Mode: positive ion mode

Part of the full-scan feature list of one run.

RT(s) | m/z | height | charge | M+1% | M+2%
949 | 609.450 | 4.2e2 | 1 | 39 | -
949 | 803.459 | 4.2e2 | 1 | 54 | -
949 | 771.505 | 3.9e2 | 1 | 53 | -
949 | 798.497 | 3.8e2 | 1 | 51 | 25
949 | 743.436 | 2.8e2 | 1 | 51 | -
949 | 789.514 | 2.3e2 | 1 | 53 | 33
949 | 838.565 | 2.1e2 | 1 | 55 | -
949 | 691.434 | 1.9e2 | 1 | 47 | -
949 | 723.395 | 1.9e2 | 1 | 46 | -
949 | 819.449 | 1.8e2 | 1 | 61 | -
949 | 792.478 | 1.6e2 | - | - | -
950 | 529.388 | 7.0e2 | 1 | 43 | 16
950 | 852.581 | 3.6e2 | - | - | -
950 | 758.456 | 2.9e2 | - | - | -
950 | 673.430 | 2.4e2 | 1 | 58 | 18
950 | 757.417 | 2.4e2 | - | - | -
950 | 759.436 | 1.8e2 | - | - | -
950 | 628.465 | 1.7e2 | - | - | -
950 | 763.431 | 2.5e2 | - | - | -
950 | 757.408 | 2.4e2 | - | - | -
951 | 827.500 | 5.4e2 | 1 | 47 | -
952 | 822.537 | 2.2e2 | 1 | 63 | -
952 | 583.428 | 1.7e2 | - | - | -
953 | 639.281 | 2.2e2 | 1 | 40 | 14
953 | 785.483 | 2.7e2 | 1 | 61 | -
955 | 787.468 | 2.0e2 | - | - | -
955 | 669.258 | 1.6e2 | 1 | 51 | -
956 | 611.466 | 1.4e3 | 1 | 44 | 13
956 | 773.520 | 4.7e2 | 1 | 54 | 18
956 | 637.271 | 3.9e2 | 1 | 47 | -
956 | 808.559 | 2.3e2 | 1 | 62 | 28
956 | 813.516 | 1.2e3 | 1 | 48 | 16
956 | 284.292 | 4.5e2 | 1 | 25 | -
956 | 755.511 | 1.7e2 | - | - | -
957 | 617.419 | 3.1e2 | 1 | 39 | 14
958 | 600.417 | 2.0e2 | - | - | -
958 | 937.588 | 6.8e2 | 1 | 51 | 19
958 | 591.498 | 4.3e2 | 1 | 40 | -
958 | 600.422 | 2.4e2 | - | - | -
958 | 181.121 | 2.1e2 | - | - | -
